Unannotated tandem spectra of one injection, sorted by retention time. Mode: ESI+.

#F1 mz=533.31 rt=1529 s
m/z | height (%)
--- | ---
172.13 | 11
286.07 | 7
305.20 | 9
408.43 | 11
417.01 | 11
434.56 | 10
435.15 | 39
445.80 | 13
453.45 | 7
483.48 | 7
488.87 | 9
491.31 | 20
492.15 | 19
501.80 | 11
502.33 | 14
504.51 | 12
505.17 | 10
515.27 | 100

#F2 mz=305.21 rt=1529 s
m/z | height (%)
--- | ---
133.07 | 6
151.01 | 17
165.09 | 5
173.28 | 4
199.14 | 7
205.17 | 5
223.18 | 8
231.13 | 12
249.09 | 8
255.02 | 5
259.34 | 10
260.33 | 5
263.16 | 7
264.34 | 6
269.16 | 11
283.22 | 6
287.11 | 100
305.33 | 64

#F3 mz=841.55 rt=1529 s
m/z | height (%)
--- | ---
291.46 | 28
305.17 | 98
439.32 | 59
578.37 | 18
584.23 | 76
585.37 | 76
657.25 | 10
738.45 | 46
739.78 | 51
760.53 | 100
782.15 | 84
783.86 | 45
804.75 | 10
823.87 | 48
824.67 | 42

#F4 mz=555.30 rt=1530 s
m/z | height (%)
--- | ---
213.30 | 4
327.30 | 5
385.34 | 3
411.17 | 4
473.47 | 5
474.73 | 11
475.31 | 100
501.99 | 4
536.51 | 6
537.31 | 12
537.83 | 5

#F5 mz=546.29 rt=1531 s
m/z | height (%)
--- | ---
248.22 | 6
302.97 | 11
304.25 | 11
360.96 | 6
365.32 | 7
367.23 | 7
369.39 | 13
433.95 | 8
436.84 | 6
500.83 | 7
501.39 | 28
504.47 | 7
512.06 | 84
520.15 | 11
528.38 | 7
529.46 | 100
530.11 | 39
546.58 | 5

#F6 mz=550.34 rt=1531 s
m/z | height (%)
--- | ---
294.63 | 4
325.06 | 19
330.28 | 4
341.28 | 5
394.49 | 5
435.28 | 8
437.20 | 7
443.36 | 6
465.45 | 12
470.10 | 100
479.27 | 7
491.53 | 8
504.49 | 5
532.30 | 4
533.30 | 30
534.63 | 5
535.33 | 6
550.56 | 25

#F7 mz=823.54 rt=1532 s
m/z | height (%)
--- | ---
383.95 | 12
421.37 | 18
433.11 | 12
440.38 | 38
464.30 | 27
492.00 | 3
504.40 | 22
528.41 | 31
570.19 | 9
589.45 | 10
644.37 | 30
704.56 | 21
750.50 | 4
759.09 | 23
764.40 | 100
823.53 | 18

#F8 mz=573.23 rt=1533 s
m/z | height (%)
--- | ---
168.92 | 5
198.96 | 13
229.00 | 9
241.01 | 6
252.92 | 3
270.94 | 87
273.08 | 4
288.94 | 56
317.01 | 13
317.87 | 4
318.84 | 45
320.06 | 4
345.01 | 100
346.04 | 7
529.07 | 3
555.37 | 6
556.12 | 5
573.30 | 68

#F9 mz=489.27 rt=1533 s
m/z | height (%)
--- | ---
284.59 | 6
311.11 | 100
345.31 | 8
346.41 | 7
359.43 | 6
387.14 | 8
400.09 | 6
402.23 | 8
409.20 | 10
415.31 | 9
423.31 | 6
431.56 | 11
452.71 | 20
461.48 | 8
470.37 | 35
471.21 | 21
472.41 | 9
489.24 | 56

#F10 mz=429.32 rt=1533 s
m/z | height (%)
--- | ---
140.06 | 2
201.06 | 2
269.02 | 1
302.34 | 1
317.15 | 2
346.47 | 2
351.16 | 2
353.26 | 1
355.88 | 2
361.01 | 1
370.22 | 4
383.19 | 2
387.30 | 2
393.39 | 3
411.26 | 8
412.23 | 4
420.37 | 2
429.30 | 100

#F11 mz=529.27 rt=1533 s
m/z | height (%)
--- | ---
241.95 | 5
271.11 | 7
285.20 | 40
286.18 | 7
287.35 | 7
302.90 | 50
305.21 | 18
343.05 | 7
344.24 | 7
365.14 | 10
368.56 | 9
369.16 | 6
392.67 | 6
447.11 | 6
473.27 | 10
495.32 | 7
500.23 | 8
513.15 | 100

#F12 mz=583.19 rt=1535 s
m/z | height (%)
--- | ---
262.46 | 5
270.32 | 10
285.09 | 38
286.30 | 11
287.25 | 18
302.93 | 7
339.02 | 12
356.88 | 13
372.88 | 7
374.11 | 18
375.06 | 100
505.37 | 9
510.09 | 10
524.19 | 11
525.10 | 66
548.93 | 28
566.41 | 15
567.25 | 21

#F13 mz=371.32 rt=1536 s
m/z | height (%)
--- | ---
111.01 | 10
128.88 | 48
146.94 | 51
215.31 | 3
228.14 | 4
240.81 | 32
258.98 | 100
299.24 | 4
309.26 | 5
313.21 | 4
327.98 | 20
329.07 | 81
329.89 | 11
335.04 | 7
353.19 | 22
354.10 | 11
371.18 | 11

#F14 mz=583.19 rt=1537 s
m/z | height (%)
--- | ---
232.95 | 20
262.71 | 17
280.95 | 60
285.24 | 83
286.30 | 55
337.15 | 43
355.84 | 19
372.96 | 100
373.98 | 54
417.24 | 20
509.43 | 25
523.01 | 32
523.71 | 29
524.27 | 42
547.01 | 31
547.98 | 24
565.06 | 64
566.12 | 72

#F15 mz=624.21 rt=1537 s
m/z | height (%)
--- | ---
253.41 | 31
267.32 | 31
278.16 | 32
289.11 | 23
337.36 | 27
375.98 | 37
377.31 | 37
488.83 | 22
496.43 | 29
503.44 | 74
533.20 | 35
549.31 | 29
563.35 | 45
564.95 | 42
580.48 | 29
605.35 | 100
606.15 | 36
607.13 | 57

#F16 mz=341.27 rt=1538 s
m/z | height (%)
--- | ---
121.12 | 6
123.11 | 3
166.20 | 3
210.19 | 3
210.91 | 7
228.27 | 3
229.11 | 4
245.05 | 3
246.15 | 3
263.20 | 4
280.30 | 7
281.31 | 9
298.43 | 11
299.30 | 6
310.39 | 4
322.29 | 3
323.28 | 17
341.20 | 100

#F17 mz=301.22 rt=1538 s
m/z | height (%)
--- | ---
165.99 | 6
173.09 | 88
185.12 | 3
190.89 | 5
204.17 | 3
204.92 | 4
214.17 | 4
239.37 | 4
241.07 | 7
245.15 | 5
255.02 | 100
257.11 | 4
258.06 | 5
259.08 | 7
265.31 | 12
283.07 | 43
284.19 | 4
301.42 | 5

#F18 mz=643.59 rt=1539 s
m/z | height (%)
--- | ---
295.10 | 7
408.95 | 12
497.53 | 9
504.51 | 9
543.16 | 12
545.93 | 8
551.14 | 11
575.31 | 13
579.46 | 12
582.49 | 11
597.89 | 11
599.57 | 16
605.06 | 68
607.21 | 100
608.05 | 27
614.00 | 19
616.47 | 16
625.39 | 13

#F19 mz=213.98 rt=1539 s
m/z | height (%)
--- | ---
70.85 | 5
118.93 | 10
158.07 | 10
171.21 | 5
172.82 | 100
174.02 | 4
177.13 | 5
185.08 | 12
194.95 | 18
196.01 | 15
199.40 | 5
214.13 | 38

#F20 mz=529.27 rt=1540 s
m/z | height (%)
--- | ---
283.32 | 5
285.24 | 88
287.48 | 7
303.04 | 76
362.14 | 4
419.39 | 4
440.34 | 7
468.51 | 6
469.68 | 4
485.25 | 4
486.32 | 4
510.16 | 14
511.13 | 100
529.65 | 13

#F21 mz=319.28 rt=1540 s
m/z | height (%)
--- | ---
106.94 | 5
133.05 | 30
150.98 | 100
168.31 | 4
184.98 | 6
217.02 | 14
223.34 | 6
229.25 | 5
230.93 | 7
234.24 | 5
257.38 | 4
260.14 | 9
261.15 | 7
269.28 | 5
273.34 | 40
291.06 | 9
301.24 | 38
319.24 | 38

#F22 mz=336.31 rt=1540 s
m/z | height (%)
--- | ---
174.08 | 4
205.04 | 4
215.31 | 3
217.24 | 6
225.33 | 5
265.31 | 3
266.24 | 3
291.17 | 5
294.16 | 12
295.25 | 13
300.27 | 3
318.29 | 13
319.18 | 100
321.08 | 7
336.31 | 59

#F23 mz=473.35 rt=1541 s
m/z | height (%)
--- | ---
134.94 | 4
295.09 | 14
311.02 | 3
413.33 | 75
430.59 | 5
431.28 | 100
432.22 | 4
454.58 | 7
455.23 | 16
456.34 | 7
473.24 | 23

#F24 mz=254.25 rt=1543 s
m/z | height (%)
--- | ---
100.11 | 9
111.00 | 5
126.04 | 4
128.02 | 4
135.23 | 8
149.02 | 11
181.31 | 4
198.24 | 5
212.14 | 12
212.90 | 16
213.41 | 5
219.10 | 58
224.64 | 8
233.63 | 6
236.16 | 22
237.28 | 100
240.32 | 4
254.13 | 89

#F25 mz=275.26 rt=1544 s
m/z | height (%)
--- | ---
88.87 | 23
106.91 | 100
168.91 | 11
193.19 | 10
201.25 | 5
214.95 | 7
217.16 | 4
229.19 | 4
233.22 | 14
234.07 | 4
257.06 | 26
258.14 | 5
260.38 | 6
275.16 | 16

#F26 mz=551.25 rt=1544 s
m/z | height (%)
--- | ---
199.04 | 10
285.02 | 7
321.28 | 5
325.21 | 100
340.94 | 32
363.42 | 5
377.30 | 8
425.14 | 9
453.39 | 5
483.45 | 7
491.02 | 9
491.57 | 8
506.20 | 5
531.29 | 6
532.51 | 15
533.30 | 65
534.41 | 5
551.47 | 8

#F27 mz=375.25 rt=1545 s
m/z | height (%)
--- | ---
189.02 | 10
200.20 | 9
213.02 | 33
214.25 | 12
233.23 | 9
249.16 | 54
254.96 | 9
281.13 | 14
287.07 | 13
292.19 | 12
305.21 | 26
324.01 | 10
329.23 | 14
330.24 | 18
347.01 | 20
356.90 | 32
360.17 | 14
375.35 | 100

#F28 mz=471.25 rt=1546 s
m/z | height (%)
--- | ---
177.03 | 28
217.89 | 69
250.61 | 6
311.36 | 7
351.28 | 10
383.88 | 6
411.30 | 7
412.24 | 6
414.96 | 13
425.44 | 6
426.27 | 8
429.98 | 100
434.46 | 7
447.96 | 14
452.42 | 9
453.24 | 11
462.52 | 11
471.26 | 10

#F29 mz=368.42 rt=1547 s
m/z | height (%)
--- | ---
327.06 | 100
368.35 | 65

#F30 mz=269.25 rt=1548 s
m/z | height (%)
--- | ---
106.97 | 11
109.13 | 4
123.04 | 4
153.03 | 3
155.07 | 20
157.05 | 4
171.14 | 5
185.21 | 3
195.04 | 3
212.91 | 3
219.23 | 42
237.20 | 100
251.12 | 46
269.17 | 10

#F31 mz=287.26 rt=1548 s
m/z | height (%)
--- | ---
125.19 | 11
161.04 | 20
195.15 | 11
199.07 | 13
203.23 | 15
205.21 | 21
212.99 | 32
216.30 | 11
229.43 | 14
241.28 | 13
245.15 | 26
245.93 | 30
255.03 | 20
260.29 | 12
265.86 | 17
269.03 | 100
272.99 | 16
287.20 | 42

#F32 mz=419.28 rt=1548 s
m/z | height (%)
--- | ---
171.09 | 9
225.08 | 5
254.35 | 5
292.19 | 17
293.13 | 100
293.94 | 5
320.35 | 6
333.50 | 6
335.27 | 4
348.29 | 4
351.12 | 6
362.22 | 10
376.32 | 5
383.05 | 14
388.20 | 7
401.18 | 40
402.04 | 6
419.34 | 53

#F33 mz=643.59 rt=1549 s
m/z | height (%)
--- | ---
249.23 | 53
303.12 | 24
310.21 | 52
346.36 | 28
439.31 | 40
483.11 | 34
515.22 | 32
563.21 | 48
576.29 | 41
598.11 | 91
600.06 | 54
606.26 | 92
606.83 | 51
607.55 | 92
608.41 | 99
609.15 | 28
617.05 | 40
626.17 | 100

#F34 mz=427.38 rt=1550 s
m/z | height (%)
--- | ---
129.00 | 11
231.08 | 8
262.75 | 9
269.06 | 100
279.03 | 13
285.28 | 9
286.26 | 13
287.10 | 59
295.05 | 11
301.10 | 24
315.13 | 22
359.01 | 9
382.05 | 11
391.37 | 11
396.44 | 9
409.18 | 48
409.91 | 12
410.42 | 9

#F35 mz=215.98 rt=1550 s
m/z | height (%)
--- | ---
115.09 | 4
172.14 | 4
173.17 | 7
174.79 | 100
188.10 | 3
197.41 | 3
198.05 | 15
215.93 | 51

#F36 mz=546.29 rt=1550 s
m/z | height (%)
--- | ---
218.32 | 4
231.14 | 7
303.00 | 27
309.20 | 4
386.62 | 4
410.98 | 4
441.59 | 6
465.48 | 4
467.43 | 6
470.06 | 5
486.87 | 5
488.24 | 9
508.49 | 4
511.23 | 26
527.27 | 9
528.77 | 100
529.38 | 7
546.56 | 22

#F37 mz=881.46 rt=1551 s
m/z | height (%)
--- | ---
292.57 | 2
437.28 | 2
521.31 | 2
539.40 | 13
569.47 | 2
744.95 | 1
767.48 | 2
805.28 | 2
819.62 | 12
821.38 | 1
823.37 | 1
836.93 | 1
837.51 | 34
838.27 | 3
844.78 | 2
863.16 | 10
863.69 | 8
881.37 | 100

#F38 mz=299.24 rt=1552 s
m/z | height (%)
--- | ---
96.89 | 7
109.01 | 14
123.16 | 14
160.97 | 15
163.10 | 12
176.97 | 9
192.83 | 7
217.13 | 12
235.05 | 7
240.20 | 9
243.12 | 9
249.13 | 10
253.32 | 21
256.38 | 7
263.15 | 29
271.05 | 7
281.17 | 100
299.22 | 38

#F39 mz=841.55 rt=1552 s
m/z | height (%)
--- | ---
242.27 | 66
297.15 | 31
525.13 | 30
536.93 | 20
673.47 | 34
706.12 | 13
716.51 | 31
721.20 | 14
725.56 | 25
741.39 | 38
743.15 | 20
781.44 | 45
782.74 | 48
783.56 | 24
796.25 | 44
805.23 | 100
823.33 | 69
841.45 | 39

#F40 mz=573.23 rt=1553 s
m/z | height (%)
--- | ---
198.99 | 6
270.95 | 59
316.94 | 22
318.06 | 6
318.90 | 100
319.83 | 9
344.84 | 22
346.24 | 3
473.19 | 3
474.40 | 5
554.66 | 9
555.36 | 10
556.11 | 4
573.21 | 45

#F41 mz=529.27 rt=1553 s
m/z | height (%)
--- | ---
262.36 | 14
286.06 | 17
286.66 | 30
289.33 | 18
303.42 | 40
304.22 | 100
396.51 | 14
403.32 | 34
425.15 | 17
440.12 | 26
447.27 | 16
459.13 | 21
489.54 | 16
492.22 | 17
511.33 | 26
512.33 | 17
514.87 | 23
529.43 | 35

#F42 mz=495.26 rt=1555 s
m/z | height (%)
--- | ---
157.11 | 3
205.05 | 4
317.24 | 6
333.18 | 12
334.08 | 17
335.13 | 8
383.09 | 100
383.61 | 4
453.27 | 6
477.26 | 3
495.44 | 4

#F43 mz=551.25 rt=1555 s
m/z | height (%)
--- | ---
302.03 | 5
325.20 | 100
326.18 | 63
341.11 | 7
425.38 | 4
453.23 | 3
533.17 | 36
534.14 | 25
534.98 | 3
543.30 | 9
551.44 | 12

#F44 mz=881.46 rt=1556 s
m/z | height (%)
--- | ---
521.42 | 9
522.15 | 15
539.42 | 40
540.36 | 32
584.40 | 8
667.26 | 5
751.64 | 7
776.44 | 5
819.30 | 6
820.50 | 20
837.53 | 75
838.53 | 100
839.31 | 15
840.70 | 5
846.49 | 7
863.52 | 16
864.49 | 35
881.59 | 14

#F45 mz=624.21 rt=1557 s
m/z | height (%)
--- | ---
335.83 | 28
394.27 | 16
443.33 | 32
448.77 | 22
463.13 | 23
503.31 | 19
507.40 | 33
543.72 | 17
551.40 | 53
555.97 | 27
563.23 | 22
565.22 | 20
578.24 | 24
598.35 | 25
605.89 | 100
606.40 | 67
614.50 | 19
615.74 | 24

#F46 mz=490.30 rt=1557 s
m/z | height (%)
--- | ---
212.22 | 32
213.16 | 9
279.22 | 7
305.22 | 8
315.33 | 8
328.42 | 6
374.16 | 7
375.33 | 6
390.10 | 15
392.23 | 10
397.24 | 12
408.61 | 23
445.11 | 12
447.56 | 6
454.01 | 10
472.42 | 14
473.17 | 100
490.36 | 85

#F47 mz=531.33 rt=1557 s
m/z | height (%)
--- | ---
285.32 | 62
286.06 | 12
287.42 | 14
302.87 | 50
304.21 | 25
305.21 | 53
330.22 | 12
420.34 | 10
432.30 | 11
445.52 | 16
472.78 | 11
485.92 | 11
495.31 | 11
500.32 | 27
502.57 | 10
510.13 | 10
513.32 | 100
531.62 | 63

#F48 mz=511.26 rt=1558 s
m/z | height (%)
--- | ---
182.93 | 10
191.04 | 9
193.00 | 5
211.14 | 58
227.23 | 5
229.17 | 73
247.05 | 7
265.02 | 22
283.06 | 6
285.16 | 100
311.30 | 6
327.32 | 21
393.14 | 9
414.35 | 6
436.96 | 6
450.19 | 9
464.92 | 9
493.27 | 15

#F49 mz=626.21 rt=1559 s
m/z | height (%)
--- | ---
247.18 | 11
288.52 | 24
311.14 | 11
340.98 | 11
373.02 | 52
374.34 | 34
379.07 | 18
391.52 | 11
433.64 | 15
475.19 | 13
562.11 | 15
580.10 | 20
584.27 | 11
585.10 | 100
598.07 | 11
605.51 | 13
607.26 | 22
608.19 | 11

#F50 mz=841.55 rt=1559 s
m/z | height (%)
--- | ---
583.21 | 15
586.33 | 29
614.33 | 25
728.08 | 3
782.39 | 100
784.22 | 25
795.91 | 16
806.12 | 18
824.05 | 28

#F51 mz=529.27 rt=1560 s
m/z | height (%)
--- | ---
285.18 | 100
302.53 | 8
303.04 | 99
511.17 | 84

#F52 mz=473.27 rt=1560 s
m/z | height (%)
--- | ---
135.01 | 22
277.14 | 5
295.16 | 100
413.26 | 25
431.24 | 31
455.20 | 5
473.33 | 4

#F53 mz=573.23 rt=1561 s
m/z | height (%)
--- | ---
198.91 | 14
210.97 | 4
240.96 | 6
252.93 | 5
271.00 | 99
271.99 | 13
272.96 | 4
317.84 | 5
318.92 | 17
319.87 | 20
320.96 | 12
344.93 | 39
497.05 | 6
538.49 | 4
555.18 | 21
556.32 | 14
557.32 | 5
573.17 | 100

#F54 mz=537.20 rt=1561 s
m/z | height (%)
--- | ---
185.86 | 21
284.22 | 25
296.38 | 32
309.25 | 62
310.30 | 48
357.82 | 21
376.31 | 20
395.49 | 22
412.38 | 21
427.63 | 29
447.08 | 28
476.82 | 22
494.52 | 36
495.22 | 44
495.82 | 38
501.64 | 25
518.26 | 100
519.28 | 91

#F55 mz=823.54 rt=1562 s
m/z | height (%)
--- | ---
253.00 | 20
409.54 | 21
421.33 | 65
502.76 | 11
503.26 | 20
523.56 | 13
527.43 | 9
583.25 | 31
597.43 | 32
629.24 | 9
631.00 | 13
703.19 | 17
748.80 | 11
749.35 | 13
763.58 | 100
783.47 | 13
785.50 | 10
823.21 | 29

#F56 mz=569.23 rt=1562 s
m/z | height (%)
--- | ---
216.99 | 8
250.99 | 8
287.29 | 9
323.11 | 18
364.13 | 8
449.17 | 8
482.22 | 8
487.31 | 10
501.16 | 5
509.36 | 18
522.87 | 6
524.10 | 10
524.90 | 8
533.39 | 14
538.34 | 6
550.22 | 32
551.26 | 26
569.49 | 100

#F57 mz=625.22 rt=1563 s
m/z | height (%)
--- | ---
233.09 | 17
299.50 | 17
373.21 | 100
391.24 | 23
393.42 | 17
399.24 | 90
433.39 | 18
448.08 | 14
469.64 | 26
537.76 | 17
538.99 | 18
543.52 | 26
556.76 | 17
565.37 | 48
579.05 | 60
595.32 | 18
607.35 | 89
616.30 | 21

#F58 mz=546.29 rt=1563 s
m/z | height (%)
--- | ---
285.57 | 3
286.39 | 8
303.03 | 3
304.04 | 20
315.26 | 3
381.51 | 9
411.41 | 7
421.10 | 4
448.41 | 7
456.19 | 4
481.34 | 3
499.15 | 6
512.36 | 35
520.52 | 4
528.55 | 6
529.79 | 100

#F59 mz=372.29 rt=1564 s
m/z | height (%)
--- | ---
114.05 | 8
128.92 | 5
146.93 | 33
203.18 | 6
204.15 | 4
240.83 | 4
241.92 | 4
257.22 | 7
259.03 | 29
260.02 | 11
271.26 | 24
273.20 | 8
298.25 | 7
313.19 | 18
316.17 | 8
327.20 | 100
354.27 | 28
372.40 | 20

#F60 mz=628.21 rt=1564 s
m/z | height (%)
--- | ---
233.00 | 28
261.01 | 19
353.04 | 54
376.06 | 28
393.17 | 20
446.06 | 23
521.20 | 23
525.25 | 26
534.61 | 34
542.90 | 34
546.36 | 100
568.31 | 21
583.23 | 26
587.04 | 100
592.34 | 29
596.29 | 55
603.50 | 57
609.27 | 35

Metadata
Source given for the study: sea water
Mass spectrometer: TSQ Vantage (Thermo Scientific)
Sample: setting: coastal bay, surface water; method: reverse phase LC, TSQ Vantage SRM, ESI; material: surface seawater
Study: MetaboLights MTBLS293 - GNPS Metabolites from surface seawater collected in Narragansett Bay
